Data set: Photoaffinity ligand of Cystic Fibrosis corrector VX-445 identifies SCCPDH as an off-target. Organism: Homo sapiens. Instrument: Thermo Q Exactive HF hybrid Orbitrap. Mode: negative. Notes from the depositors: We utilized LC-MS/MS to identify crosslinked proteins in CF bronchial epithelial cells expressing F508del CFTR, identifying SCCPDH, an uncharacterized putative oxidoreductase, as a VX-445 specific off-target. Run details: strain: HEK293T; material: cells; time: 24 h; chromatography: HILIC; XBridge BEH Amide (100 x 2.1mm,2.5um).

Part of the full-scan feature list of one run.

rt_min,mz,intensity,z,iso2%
2.56,335.014,4.2e4,-,-
2.56,206.988,3.7e4,-,-
2.56,303.007,3.0e4,-,-
2.56,232.048,2.6e4,-,-
2.57,283.001,7.2e4,-,-
2.57,252.088,6.8e4,-,-
2.57,321.018,5.7e4,-,-
2.57,257.005,3.3e4,-,-
2.57,224.999,3.0e4,-,-
2.57,353.024,2.9e4,-,-
2.57,135.026,2.1e5,-,-
2.57,886.555,7.1e4,-,-
2.57,244.971,4.1e4,-,-
2.57,289.012,3.6e4,-,-
2.57,232.932,3.0e4,-,-
2.57,214.993,3.0e4,-,-
2.58,226.995,6.7e4,-,-
2.58,285.017,3.5e4,-,-
2.58,501.000,2.7e4,-,-
2.58,256.985,2.7e4,-,-
2.58,238.995,2.8e4,-,-
2.58,189.048,2.5e4,-,-
2.58,186.922,2.5e4,-,-
2.59,276.992,4.6e4,-,-
2.59,305.023,4.6e4,-,-
2.59,200.998,3.9e4,-,-
2.59,451.039,3.6e4,-,-
2.59,447.009,3.4e4,-,-
2.59,362.875,2.5e4,-,-
2.59,495.009,2.4e4,-,-
2.59,789.550,4.7e4,-,-
2.59,319.002,4.9e4,-,-
2.59,455.014,4.3e4,-,-
2.59,154.992,3.7e4,-,-
2.59,175.061,3.3e4,-,-
2.59,595.040,2.6e4,-,-
2.59,265.011,2.5e4,-,-
2.60,373.011,8.5e4,-,-
2.60,300.992,3.9e4,-,-
2.60,415.021,3.8e4,-,-
2.60,286.996,3.6e4,-,-
2.60,186.048,3.1e4,-,-
2.60,134.866,3.0e4,-,-
2.60,326.989,2.7e4,-,-
2.60,440.999,2.7e4,-,-
2.60,389.006,4.7e4,-,-
2.60,447.028,3.3e4,-,-
2.60,331.002,3.0e4,-,-
2.60,537.018,2.8e4,-,-
2.60,369.035,2.5e4,-,-
2.61,90.028,9.3e4,-,-
2.61,307.002,4.2e4,-,-
2.61,493.012,3.5e4,-,-
2.61,99.926,8.0e4,-,-
2.61,324.993,3.3e4,-,-
2.61,551.034,3.1e4,-,-
2.61,239.004,2.9e4,-,-
2.61,235.000,2.4e4,-,-
2.61,497.007,2.3e4,-,-
2.62,381.019,3.1e4,-,-
2.62,499.004,3.1e4,-,-
2.62,463.003,2.7e4,-,-
2.62,489.000,2.3e4,-,-
2.62,150.055,4.6e4,-,-
2.62,208.786,2.5e4,-,-
2.62,445.032,2.5e4,-,-
2.62,887.567,6.4e4,1,-
2.62,356.999,4.8e4,-,-
2.62,417.001,3.1e4,-,-
2.62,96.970,3.0e4,-,-
2.62,196.072,2.9e4,-,-
2.62,408.992,2.8e4,-,-
2.62,245.003,2.3e4,-,-
2.63,168.066,1.5e5,-,-
2.63,264.991,3.3e4,-,-
2.63,223.020,3.2e4,-,-
2.63,270.976,2.4e4,-,-
2.63,333.018,4.1e4,-,-
2.63,367.003,3.9e4,-,-
2.63,247.000,3.0e4,-,-
2.63,321.018,2.9e4,-,-
2.63,216.993,2.6e4,-,-
2.63,567.028,2.4e4,-,-
2.63,230.988,2.4e4,-,-
2.64,80.917,9.4e4,-,-
2.64,547.022,3.4e4,-,-
2.64,274.996,3.2e4,-,-
2.64,597.020,3.2e4,-,-
2.64,197.003,2.9e4,-,-
2.64,215.023,2.8e4,-,-
2.64,341.004,6.5e4,-,-
2.64,559.022,3.1e4,-,-
2.64,190.949,2.4e4,-,-
2.65,78.919,8.9e4,-,-
2.65,391.001,4.5e4,-,-
2.65,189.040,3.8e4,-,-
2.65,223.008,3.1e4,-,-
2.65,299.016,2.7e4,-,-
2.65,271.001,2.6e4,-,-
2.65,298.996,2.5e4,-,-
2.65,527.015,2.4e4,-,-
2.65,467.014,2.4e4,-,-
2.65,222.765,9.3e4,-,-
2.65,223.000,3.1e4,-,-
2.65,429.037,2.8e4,-,-
2.65,380.999,2.7e4,-,-
2.65,174.998,2.6e4,-,-
2.66,463.022,3.3e4,-,-
2.66,431.016,3.2e4,-,-
2.66,501.036,2.6e4,-,-
2.66,437.023,4.6e4,-,-
2.66,419.033,2.9e4,-,-
2.66,563.017,2.8e4,-,-
2.66,503.016,2.4e4,-,-
2.66,265.011,2.4e4,-,-
2.67,367.020,2.5e4,-,-
2.67,443.016,2.4e4,-,-
2.67,217.012,2.3e4,-,-
2.67,111.008,9.8e4,-,-
2.67,207.005,2.6e4,-,-
2.68,161.045,2.6e5,-,-
2.68,384.994,2.8e4,-,-
2.68,305.003,2.7e4,-,-
2.68,365.024,2.7e4,-,-
2.68,214.994,2.6e4,-,-
2.68,320.998,3.7e4,-,-
2.68,220.767,3.3e4,-,-
2.68,513.019,2.9e4,-,-
2.68,519.027,2.8e4,-,-
2.68,421.012,2.7e4,-,-
2.68,353.024,2.5e4,-,-
2.68,281.006,2.5e4,-,-
2.69,85.029,1.3e5,-,-
2.69,861.553,1.0e5,1,-
2.69,224.763,5.7e4,-,-
2.69,531.010,2.5e4,-,-
2.69,507.028,2.4e4,-,-
2.69,162.048,2.4e4,-,-
2.69,381.019,2.3e4,-,-
2.70,104.025,2.5e4,-,-
2.71,176.817,5.3e4,-,-
2.71,339.009,4.7e4,-,-
2.71,115.020,2.0e5,-,-
2.71,106.041,1.1e5,-,-
2.71,111.008,7.6e4,-,-
2.71,413.026,2.6e4,-,-
2.71,485.025,2.5e4,-,-
2.71,326.989,2.4e4,-,-
2.71,255.026,2.3e4,-,-
2.72,365.024,3.1e4,-,-
2.72,529.031,2.4e4,-,-
2.73,130.050,1.4e5,-,-
2.73,250.995,3.9e4,-,-
2.73,288.992,2.5e4,-,-
2.73,164.996,2.5e4,-,-
2.73,371.015,3.1e4,-,-
2.73,495.009,2.6e4,-,-
2.73,212.997,2.4e4,-,-
2.73,206.789,3.9e4,-,-
2.73,483.009,3.5e4,-,-
2.73,381.019,3.1e4,-,-
2.74,178.815,7.0e4,-,-
2.74,94.995,4.4e4,-,-
2.74,204.791,3.2e4,-,-
2.74,511.040,2.5e4,-,-
2.74,499.021,2.3e4,-,-
2.75,352.988,2.5e4,-,-
2.75,180.812,2.4e4,-,-
2.76,91.029,1.3e5,-,-
2.76,187.048,4.7e4,-,-
2.76,889.582,2.5e4,1,-
2.76,194.988,4.1e4,-,-
2.76,449.007,3.3e4,-,-
2.77,145.050,3.5e4,-,-
2.77,299.016,2.4e4,-,-
2.77,408.993,2.3e4,-,-
2.78,88.040,2.2e5,-,-
2.78,267.010,2.5e4,-,-
2.78,136.862,2.4e4,-,-
2.78,267.006,2.3e4,-,-
2.79,835.537,1.2e5,1,-
2.79,863.568,1.0e5,1,20
2.79,242.065,4.2e4,-,-
2.79,469.030,3.4e4,-,-
2.79,473.005,3.1e4,-,-
2.79,385.011,2.7e4,-,-
2.79,527.035,2.4e4,-,-
2.80,461.007,2.4e4,-,-
2.80,235.003,2.4e4,-,-
2.80,106.040,1.7e5,-,-
2.80,140.986,3.2e4,-,-
2.80,128.996,3.1e4,-,-
2.81,115.020,1.1e5,-,-
2.81,349.013,3.4e4,-,-
2.81,317.007,2.8e4,-,-
2.82,232.932,2.5e4,-,-
2.82,417.017,2.4e4,-,-
2.82,188.061,1.2e5,-,-
2.82,217.012,2.6e4,-,-
2.83,272.997,2.3e4,-,-
2.83,386.990,2.6e4,-,-
2.84,807.505,2.4e4,-,-
2.84,106.040,2.6e5,-,-
2.84,83.025,2.7e4,-,-
2.85,162.838,1.5e5,-,-
2.85,479.034,2.4e4,-,-
2.85,395.015,2.6e4,-,-
2.87,180.917,3.0e4,-,-
2.88,106.040,2.3e5,-,-
2.88,162.838,1.6e5,-,-
2.88,136.862,5.1e4,-,-
2.88,187.861,5.1e4,-,-
2.88,362.876,2.6e4,-,-
2.89,132.867,1.5e5,-,-
2.89,189.858,3.5e4,-,-
2.92,160.841,1.8e5,-,-
2.92,162.839,1.7e5,-,-
2.92,178.920,6.3e4,-,-
2.92,212.998,2.3e4,-,-
2.93,134.047,2.7e5,-,-
2.94,115.020,9.5e4,-,-
2.97,162.022,8.3e4,1,-
2.97,301.048,2.8e4,-,-
2.98,189.034,1.7e5,1,-
2.98,164.836,5.5e4,-,-
2.98,155.046,4.4e4,-,-
2.98,186.045,2.0e5,1,-
3.01,265.083,6.8e4,-,-
3.01,313.052,4.1e4,-,-
3.03,135.030,3.5e4,-,-
3.03,132.867,1.5e5,-,-
3.04,160.061,1.2e5,-,-
3.04,174.001,4.9e4,-,-
3.06,146.965,3.0e4,-,-
3.08,132.867,1.6e5,-,-
3.09,106.041,9.0e4,-,-
3.12,160.842,1.2e5,-,-
3.15,160.842,1.2e5,-,-
3.15,281.036,3.5e4,-,-
3.17,333.094,1.6e5,-,-
3.17,243.062,1.2e5,-,-
3.17,146.982,4.0e4,-,-
3.18,106.041,4.9e4,-,-
3.19,306.058,5.8e4,-,-
3.19,289.068,2.9e4,-,-
3.20,279.039,1.1e5,-,-
3.20,162.042,3.7e4,-,-
3.21,90.028,1.9e5,-,-
3.21,356.121,1.6e5,-,-
3.21,302.066,9.1e4,-,-
3.22,304.063,3.0e4,-,-
3.23,357.055,3.1e4,-,-
3.23,312.095,1.8e5,-,-
3.24,106.040,1.3e5,-,-
3.29,175.024,4.8e4,-,-
3.29,331.079,4.7e4,1,-
3.32,227.937,3.2e4,-,-
3.33,230.960,3.5e4,-,-
3.33,329.085,3.0e4,-,-
3.33,201.088,3.7e4,-,-
3.33,354.106,8.4e4,1,-
3.34,199.022,1.5e5,-,-
3.34,146.965,2.5e4,-,-
3.35,162.839,1.2e5,-,-
3.37,197.006,1.5e5,1,-
3.38,200.986,3.1e4,-,-
3.39,171.986,3.1e4,-,-
3.40,106.041,6.1e4,-,-
3.40,154.996,3.6e4,-,-
3.41,151.025,1.6e5,-,-
3.41,144.967,2.7e4,-,-
3.41,371.087,2.7e4,-,-
3.42,261.088,2.1e5,-,-
3.44,146.965,3.0e4,-,-
3.54,106.041,2.1e5,-,-
3.56,106.041,7.8e4,-,-
3.59,157.036,1.8e5,-,-
3.66,106.041,7.4e4,-,-
3.66,146.982,3.3e4,-,-
3.68,173.045,6.6e4,-,-
3.71,106.041,8.8e4,-,-
3.77,307.112,3.5e4,-,-
3.84,106.041,7.5e4,-,-
3.85,201.038,2.4e5,1,-
3.85,116.035,2.4e4,-,-
3.86,157.011,1.6e5,1,-
3.86,194.103,1.5e5,-,-
3.86,174.001,1.1e5,-,-
3.86,106.040,6.7e4,-,-
3.86,224.999,3.6e4,-,-
3.88,245.114,3.0e4,-,-
3.88,218.988,3.6e4,-,-
3.88,307.003,3.0e4,-,-
3.88,180.973,2.6e4,-,-
3.89,248.961,2.4e4,-,-
3.89,75.009,5.6e4,-,-
3.91,257.005,2.8e4,-,-
3.91,94.981,1.1e5,-,-
3.91,106.041,4.6e4,-,-
3.91,84.009,2.5e4,-,-
3.93,202.993,3.0e4,-,-
3.93,175.024,2.9e4,-,-
3.93,401.006,3.7e4,-,-
3.93,255.026,3.0e4,-,-
3.93,142.992,3.1e4,-,-
3.94,170.996,8.2e4,-,-
3.94,132.990,2.3e4,-,-
3.95,215.023,2.3e5,1,-
3.95,146.938,6.6e4,-,-
3.95,146.923,3.8e4,-,-
3.96,144.991,8.0e4,-,-
3.96,192.928,4.0e4,-,-
3.96,127.001,3.7e4,-,-
3.96,383.015,3.6e4,-,-
3.96,269.006,2.5e4,-,-
3.96,235.926,6.1e4,-,-
3.96,152.996,5.1e4,-,-
3.96,144.030,2.7e4,-,-
3.97,187.047,2.9e4,-,-
3.97,236.999,2.7e4,-,-
3.97,365.024,2.5e4,-,-
3.97,98.907,2.5e4,-,-
3.98,208.072,6.0e4,-,-
3.98,167.056,8.8e4,-,-
3.98,191.013,2.8e4,-,-
3.99,136.862,7.0e4,-,-
3.99,273.017,5.7e4,-,-
3.99,144.041,5.7e4,-,-
3.99,107.025,4.7e4,-,-
3.99,219.068,4.6e4,-,-
3.99,262.130,3.6e4,-,-
3.99,419.033,2.9e4,-,-
4.00,134.864,1.4e5,-,-
4.00,139.984,1.3e5,-,-
4.00,209.004,5.6e4,-,-
4.00,116.995,3.4e4,-,-
4.00,121.040,2.7e4,-,-
4.00,144.102,5.0e4,-,-
4.00,171.946,4.3e4,-,-
4.00,333.018,3.8e4,-,-
4.00,73.029,3.5e4,-,-
4.00,159.007,3.1e4,-,-
4.01,305.023,4.4e4,-,-
4.01,186.998,3.6e4,-,-
4.01,188.092,3.6e4,-,-
4.01,301.012,3.2e4,-,-
4.01,189.931,2.6e4,-,-
4.01,213.148,1.9e5,-,-
4.01,92.996,1.4e5,-,-
4.01,146.987,4.8e4,-,-
4.01,145.050,4.7e4,-,-
4.01,381.020,2.4e4,-,-
4.02,214.033,3.8e4,-,-
4.02,358.995,3.4e4,-,-
4.02,223.020,3.5e4,-,-
4.03,369.035,2.8e4,-,-
4.03,233.004,2.7e4,-,-
4.03,212.998,2.6e4,-,-
4.03,94.995,9.0e4,-,-
4.03,291.007,7.8e4,-,-
4.03,451.039,2.5e4,-,-
4.03,230.989,2.4e4,-,-
4.03,134.865,8.6e4,-,-
4.03,170.987,6.1e4,-,-
4.04,128.996,3.7e4,-,-
4.04,258.060,2.7e4,-,-
4.04,132.867,2.6e5,-,-
4.04,134.047,1.3e5,-,-
4.04,337.029,3.7e4,-,-
4.04,190.993,2.4e4,-,-
4.05,254.990,2.6e4,-,-
4.06,190.928,1.1e5,-,-
4.06,162.839,5.1e4,-,-
4.07,214.152,2.7e4,-,-
4.07,160.841,5.6e4,-,-
4.08,241.010,6.4e4,-,-
4.08,95.025,2.3e4,-,-
4.10,146.965,5.5e4,-,-
4.10,109.040,2.5e4,-,-
4.17,106.041,1.4e5,-,-
4.17,407.037,5.0e4,-,-
4.17,189.040,4.7e4,-,-
4.17,361.094,4.3e4,-,-
4.17,383.076,4.0e4,-,-
4.19,416.992,3.0e4,-,-
4.20,339.049,2.0e5,-,-
4.20,633.101,5.2e4,-,-
4.20,859.166,2.3e4,-,-
4.21,334.058,1.0e5,-,-
4.21,385.055,3.7e4,-,-
4.22,340.052,2.8e4,-,-
4.22,837.184,3.2e4,1,-
4.23,565.113,1.7e5,1,-
4.23,815.202,3.7e4,1,-
4.23,542.134,2.7e4,-,-
4.25,432.131,3.9e4,-,-
4.25,160.061,1.5e5,-,-
4.25,162.838,1.4e5,-,-
4.26,132.867,1.2e5,-,-
4.26,187.861,4.2e4,-,-
